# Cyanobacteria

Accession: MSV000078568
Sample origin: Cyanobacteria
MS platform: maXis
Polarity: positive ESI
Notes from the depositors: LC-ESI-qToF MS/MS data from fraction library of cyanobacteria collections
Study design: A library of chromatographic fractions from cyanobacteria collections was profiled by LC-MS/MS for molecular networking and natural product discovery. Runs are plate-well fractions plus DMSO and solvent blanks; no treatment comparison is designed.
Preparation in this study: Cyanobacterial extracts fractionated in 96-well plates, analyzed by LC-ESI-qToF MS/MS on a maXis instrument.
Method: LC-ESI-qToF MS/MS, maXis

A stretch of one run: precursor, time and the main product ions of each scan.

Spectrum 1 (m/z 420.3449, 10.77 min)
msms = [
    (122.057,4),
    (149.023,4),
    (167.037,9),
    (276.176,5),
    (321.142,12),
    (358.936,4),
    (360.319,9),
    (417.284,5),
    (418.243,5),
    (420.345,100)
]

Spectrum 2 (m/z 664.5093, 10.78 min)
msms = [
    (151.070,9),
    (218.924,9),
    (226.954,14),
    (275.891,9),
    (286.790,10),
    (362.936,9),
    (583.346,9),
    (662.455,12),
    (662.961,9),
    (664.509,100)
]

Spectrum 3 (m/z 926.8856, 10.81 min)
msms = [
    (226.952,10),
    (362.917,8),
    (494.566,100),
    (495.568,49),
    (496.571,28),
    (921.999,14),
    (922.687,10),
    (922.800,12),
    (923.014,17),
    (924.010,11)
]

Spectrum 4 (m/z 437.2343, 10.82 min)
msms = [
    (149.022,10),
    (185.888,6),
    (212.151,6),
    (252.871,6),
    (265.969,7),
    (320.861,8),
    (434.202,6),
    (434.284,9),
    (435.299,6),
    (437.234,100)
]

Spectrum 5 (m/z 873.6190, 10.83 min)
msms = [
    (148.988,14),
    (226.948,29),
    (315.157,22),
    (438.501,31),
    (441.297,87),
    (455.311,100),
    (498.905,17),
    (605.898,16),
    (649.421,19),
    (816.575,14)
]

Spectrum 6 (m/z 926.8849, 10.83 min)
msms = [
    (161.957,4),
    (207.120,4),
    (226.954,21),
    (265.961,4),
    (494.564,100),
    (495.564,22),
    (496.575,6),
    (498.909,4),
    (922.004,17),
    (923.006,21)
]

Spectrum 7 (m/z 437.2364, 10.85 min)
msms = [
    (151.026,7),
    (184.885,9),
    (254.762,7),
    (273.095,7),
    (282.011,7),
    (315.097,7),
    (435.213,19),
    (435.303,10),
    (435.348,7),
    (437.237,100)
]

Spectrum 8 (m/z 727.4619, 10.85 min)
msms = [
    (252.875,13),
    (294.943,8),
    (321.869,9),
    (465.275,9),
    (592.865,10),
    (658.367,8),
    (664.413,11),
    (685.453,10),
    (725.499,9),
    (727.461,100)
]

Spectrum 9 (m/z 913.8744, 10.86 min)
msms = [
    (226.952,20),
    (270.978,6),
    (317.877,7),
    (480.542,12),
    (481.269,6),
    (494.564,100),
    (495.570,32),
    (496.573,17),
    (708.504,6),
    (911.654,6)
]

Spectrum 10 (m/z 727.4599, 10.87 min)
msms = [
    (158.964,8),
    (164.921,10),
    (320.862,10),
    (474.958,9),
    (490.300,9),
    (524.813,13),
    (667.417,9),
    (724.504,10),
    (725.436,13),
    (727.457,100)
]

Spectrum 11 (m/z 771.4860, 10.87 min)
msms = [
    (158.968,28),
    (226.950,28),
    (265.956,12),
    (294.935,13),
    (362.926,18),
    (430.909,18),
    (498.905,22),
    (566.884,20),
    (769.460,14),
    (771.483,100)
]

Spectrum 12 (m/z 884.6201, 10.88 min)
msms = [
    (148.928,9),
    (226.950,11),
    (374.157,12),
    (441.277,9),
    (455.314,100),
    (456.318,10),
    (683.009,9),
    (751.591,9),
    (881.637,11),
    (884.617,27)
]

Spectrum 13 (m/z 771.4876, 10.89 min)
msms = [
    (226.951,37),
    (362.891,10),
    (362.930,17),
    (430.922,28),
    (469.928,11),
    (498.902,18),
    (566.887,17),
    (634.873,17),
    (636.425,15),
    (771.485,100)
]

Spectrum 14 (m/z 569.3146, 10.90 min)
msms = [
    (215.048,8),
    (226.954,23),
    (265.992,8),
    (313.333,10),
    (362.927,18),
    (430.917,18),
    (566.385,10),
    (567.392,10),
    (567.433,8),
    (569.309,100)
]

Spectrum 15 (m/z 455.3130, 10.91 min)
msms = [
    (266.294,3),
    (272.132,3),
    (275.128,3),
    (317.125,3),
    (320.860,4),
    (410.390,3),
    (425.747,3),
    (453.206,4),
    (453.294,3),
    (455.314,100)
]

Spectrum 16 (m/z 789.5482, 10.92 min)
msms = [
    (226.952,21),
    (234.083,19),
    (261.073,22),
    (279.086,38),
    (618.408,16),
    (677.419,16),
    (729.535,20),
    (730.520,18),
    (787.478,21),
    (789.549,100)
]

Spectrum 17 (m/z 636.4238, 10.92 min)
msms = [
    (158.961,11),
    (226.952,47),
    (362.919,18),
    (379.186,10),
    (396.213,14),
    (430.908,16),
    (438.225,15),
    (617.414,11),
    (633.453,13),
    (636.424,100)
]

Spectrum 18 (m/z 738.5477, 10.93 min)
msms = [
    (226.948,31),
    (265.958,13),
    (430.900,13),
    (576.497,13),
    (651.955,12),
    (673.282,14),
    (735.371,13),
    (735.568,20),
    (736.562,14),
    (738.545,100)
]

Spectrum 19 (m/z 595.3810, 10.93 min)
msms = [
    (164.922,8),
    (226.945,17),
    (252.878,10),
    (388.846,12),
    (430.801,9),
    (525.282,12),
    (580.396,11),
    (592.424,9),
    (592.526,9),
    (595.380,100)
]

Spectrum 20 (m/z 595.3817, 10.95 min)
msms = [
    (158.964,18),
    (184.895,8),
    (226.951,13),
    (226.989,8),
    (287.163,8),
    (492.570,8),
    (525.285,17),
    (592.467,9),
    (593.372,10),
    (595.381,100)
]

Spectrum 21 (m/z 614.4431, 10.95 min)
msms = [
    (142.938,16),
    (158.968,26),
    (183.055,15),
    (374.235,21),
    (398.232,17),
    (549.530,15),
    (612.397,16),
    (612.445,28),
    (612.484,18),
    (614.445,100)
]

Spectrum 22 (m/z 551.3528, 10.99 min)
msms = [
    (256.263,8),
    (295.121,8),
    (376.885,8),
    (443.266,8),
    (481.258,15),
    (503.244,10),
    (544.351,8),
    (549.241,9),
    (549.470,11),
    (551.355,100)
]

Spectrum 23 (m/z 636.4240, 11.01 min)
msms = [
    (158.963,13),
    (226.952,12),
    (421.213,7),
    (438.224,12),
    (569.318,6),
    (569.457,9),
    (633.415,8),
    (633.503,7),
    (634.465,7),
    (636.422,100)
]

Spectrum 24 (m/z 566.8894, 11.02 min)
msms = [
    (158.964,64),
    (214.086,25),
    (226.954,100),
    (349.178,27),
    (362.923,46),
    (527.427,32),
    (528.448,22),
    (563.367,31),
    (563.403,22),
    (565.369,61)
]

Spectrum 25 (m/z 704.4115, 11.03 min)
msms = [
    (158.963,27),
    (226.951,27),
    (430.914,32),
    (498.900,16),
    (566.883,18),
    (569.438,16),
    (636.425,100),
    (637.430,22),
    (638.415,32),
    (704.418,33)
]

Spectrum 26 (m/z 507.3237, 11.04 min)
msms = [
    (307.174,9),
    (315.179,10),
    (315.964,9),
    (437.231,27),
    (438.246,10),
    (441.291,15),
    (469.327,12),
    (491.302,10),
    (505.351,11),
    (507.324,100)
]

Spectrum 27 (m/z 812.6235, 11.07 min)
msms = [
    (142.936,72),
    (158.963,99),
    (226.950,71),
    (232.912,74),
    (595.436,69),
    (808.474,74),
    (809.566,67),
    (810.246,69),
    (810.567,69),
    (812.628,100)
]

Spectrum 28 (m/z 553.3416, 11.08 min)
msms = [
    (254.277,7),
    (420.907,5),
    (441.217,16),
    (442.216,10),
    (497.277,100),
    (498.281,41),
    (499.289,11),
    (550.633,10),
    (551.354,39),
    (551.621,5)
]

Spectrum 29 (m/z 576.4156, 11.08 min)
msms = [
    (142.937,60),
    (307.111,53),
    (308.109,23),
    (363.169,67),
    (475.295,50),
    (520.356,100),
    (521.354,41),
    (537.305,25),
    (574.406,32),
    (574.904,49)
]

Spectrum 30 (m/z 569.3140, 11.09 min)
msms = [
    (199.059,7),
    (226.952,23),
    (362.926,24),
    (430.917,24),
    (524.529,9),
    (553.432,8),
    (566.611,9),
    (567.305,7),
    (567.383,9),
    (569.312,100)
]

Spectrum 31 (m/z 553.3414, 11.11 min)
msms = [
    (142.938,9),
    (158.912,8),
    (441.218,11),
    (497.280,100),
    (498.281,29),
    (550.627,14),
    (551.283,12),
    (551.353,75),
    (551.629,10),
    (551.826,10)
]

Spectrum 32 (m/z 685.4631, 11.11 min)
msms = [
    (137.173,9),
    (232.909,8),
    (494.565,10),
    (517.239,8),
    (580.370,8),
    (614.343,7),
    (619.431,9),
    (649.883,7),
    (683.436,91),
    (685.462,100)
]

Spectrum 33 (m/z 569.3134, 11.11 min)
msms = [
    (122.097,15),
    (158.964,21),
    (226.953,31),
    (362.925,15),
    (430.911,16),
    (522.561,9),
    (565.848,10),
    (566.325,13),
    (567.390,11),
    (569.314,100)
]

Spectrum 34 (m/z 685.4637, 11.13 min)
msms = [
    (162.101,7),
    (188.981,7),
    (290.106,7),
    (311.286,8),
    (429.088,10),
    (442.298,10),
    (457.298,8),
    (653.443,7),
    (683.431,100),
    (685.465,67)
]

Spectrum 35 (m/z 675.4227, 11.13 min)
msms = [
    (142.936,24),
    (164.923,17),
    (232.908,36),
    (238.938,19),
    (469.371,14),
    (634.409,25),
    (673.255,12),
    (673.395,12),
    (673.516,34),
    (675.422,100)
]

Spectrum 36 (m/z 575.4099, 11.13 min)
msms = [
    (142.938,39),
    (219.142,11),
    (439.286,11),
    (489.345,12),
    (507.378,11),
    (537.300,17),
    (538.325,16),
    (573.329,16),
    (573.406,15),
    (575.411,100)
]

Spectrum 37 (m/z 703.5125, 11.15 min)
msms = [
    (142.937,10),
    (226.952,9),
    (362.924,13),
    (430.914,20),
    (479.271,9),
    (591.386,17),
    (634.404,13),
    (636.418,14),
    (701.383,14),
    (703.513,100)
]

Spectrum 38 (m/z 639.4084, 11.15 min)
msms = [
    (158.962,8),
    (396.214,11),
    (438.224,13),
    (544.373,8),
    (569.307,19),
    (570.324,10),
    (636.418,42),
    (637.391,15),
    (637.424,44),
    (639.407,100)
]

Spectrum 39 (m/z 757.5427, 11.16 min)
msms = [
    (158.969,8),
    (468.298,8),
    (494.567,10),
    (511.419,8),
    (691.412,12),
    (753.611,8),
    (754.556,10),
    (755.452,16),
    (755.618,9),
    (757.544,100)
]

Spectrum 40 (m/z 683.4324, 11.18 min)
msms = [
    (89.060,6),
    (142.939,11),
    (281.053,6),
    (535.256,10),
    (616.407,8),
    (619.432,9),
    (680.461,6),
    (681.431,7),
    (681.512,7),
    (683.431,100)
]

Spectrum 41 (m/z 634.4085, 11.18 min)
msms = [
    (158.965,22),
    (226.953,39),
    (362.928,17),
    (394.200,13),
    (396.212,12),
    (498.895,15),
    (555.476,15),
    (569.310,11),
    (631.297,12),
    (634.408,100)
]

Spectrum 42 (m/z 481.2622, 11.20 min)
msms = [
    (177.147,7),
    (213.972,6),
    (226.952,6),
    (292.732,8),
    (355.228,6),
    (359.136,10),
    (437.319,6),
    (441.300,11),
    (441.758,7),
    (481.262,100)
]

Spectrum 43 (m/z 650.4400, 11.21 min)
msms = [
    (142.940,10),
    (226.965,9),
    (378.006,8),
    (438.229,29),
    (646.412,9),
    (647.434,13),
    (647.955,19),
    (648.435,20),
    (648.473,13),
    (650.441,100)
]

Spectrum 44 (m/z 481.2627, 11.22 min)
msms = [
    (149.021,5),
    (151.033,5),
    (181.049,5),
    (411.216,6),
    (412.679,4),
    (441.295,10),
    (442.309,8),
    (450.223,7),
    (479.337,7),
    (481.263,100)
]

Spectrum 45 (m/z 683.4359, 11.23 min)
msms = [
    (291.199,6),
    (419.222,9),
    (430.916,8),
    (474.937,6),
    (559.296,6),
    (613.337,8),
    (616.409,8),
    (681.432,10),
    (681.557,6),
    (683.432,100)
]

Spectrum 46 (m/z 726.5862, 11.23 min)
msms = [
    (181.049,28),
    (252.873,29),
    (253.069,71),
    (259.055,29),
    (439.268,43),
    (685.438,34),
    (723.507,39),
    (724.475,35),
    (724.565,41),
    (726.585,100)
]

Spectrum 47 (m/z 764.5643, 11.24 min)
msms = [
    (407.371,8),
    (439.273,7),
    (494.574,9),
    (566.876,8),
    (634.403,7),
    (642.521,9),
    (694.469,8),
    (761.457,11),
    (762.583,10),
    (764.562,100)
]

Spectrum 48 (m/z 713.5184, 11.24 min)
msms = [
    (163.076,13),
    (183.103,11),
    (255.079,14),
    (362.921,18),
    (626.952,12),
    (629.432,13),
    (650.439,40),
    (694.500,13),
    (711.434,41),
    (713.516,100)
]

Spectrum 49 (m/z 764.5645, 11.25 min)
msms = [
    (149.090,7),
    (282.041,8),
    (337.286,8),
    (495.324,8),
    (523.244,8),
    (629.092,9),
    (693.475,9),
    (694.495,9),
    (760.604,10),
    (764.560,100)
]

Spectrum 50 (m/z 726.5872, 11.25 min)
msms = [
    (181.050,37),
    (253.073,62),
    (327.148,33),
    (345.080,31),
    (439.267,88),
    (552.389,36),
    (643.550,35),
    (685.440,42),
    (722.458,35),
    (726.583,100)
]

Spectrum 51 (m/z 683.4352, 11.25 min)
msms = [
    (253.062,6),
    (347.183,6),
    (494.566,9),
    (613.337,13),
    (618.391,6),
    (648.466,8),
    (664.458,6),
    (680.451,11),
    (681.541,6),
    (683.432,100)
]

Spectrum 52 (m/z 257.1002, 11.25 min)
msms = [
    (143.022,9),
    (215.048,6),
    (215.886,7),
    (255.191,6),
    (257.099,100)
]

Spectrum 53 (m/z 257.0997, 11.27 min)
msms = [
    (151.094,4),
    (190.903,4),
    (190.994,5),
    (199.118,5),
    (239.156,5),
    (255.171,7),
    (257.098,100)
]

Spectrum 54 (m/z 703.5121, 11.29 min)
msms = [
    (226.951,2),
    (430.915,2),
    (479.260,8),
    (591.383,14),
    (592.388,6),
    (593.390,2),
    (634.409,3),
    (636.419,2),
    (701.389,2),
    (703.511,100)
]

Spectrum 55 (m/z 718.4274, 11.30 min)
msms = [
    (646.414,11),
    (650.442,100),
    (651.441,31),
    (652.433,27),
    (714.531,15),
    (715.422,22),
    (715.547,13),
    (716.430,21),
    (716.572,11),
    (718.425,30)
]

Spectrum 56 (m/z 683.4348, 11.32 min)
msms = [
    (253.071,15),
    (327.151,8),
    (328.146,6),
    (414.374,6),
    (437.868,5),
    (440.237,6),
    (559.498,6),
    (680.443,20),
    (680.599,6),
    (683.432,100)
]

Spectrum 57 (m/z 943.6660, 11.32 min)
msms = [
    (259.089,9),
    (265.963,11),
    (302.278,9),
    (363.297,10),
    (494.562,17),
    (495.567,26),
    (508.584,10),
    (740.580,10),
    (771.492,9),
    (943.664,100)
]

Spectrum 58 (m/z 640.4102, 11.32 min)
msms = [
    (108.096,14),
    (284.264,13),
    (310.303,16),
    (335.257,16),
    (559.446,17),
    (569.316,30),
    (622.455,15),
    (637.429,29),
    (638.414,18),
    (640.406,100)
]

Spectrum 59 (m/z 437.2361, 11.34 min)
msms = [
    (130.988,4),
    (171.063,3),
    (173.115,3),
    (184.893,4),
    (186.216,4),
    (217.111,4),
    (270.323,4),
    (320.869,4),
    (376.024,3),
    (437.236,100)
]

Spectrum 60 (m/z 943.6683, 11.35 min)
msms = [
    (158.961,10),
    (227.949,10),
    (469.285,10),
    (494.563,29),
    (495.569,19),
    (797.598,13),
    (811.456,11),
    (879.268,11),
    (941.694,14),
    (943.668,100)
]
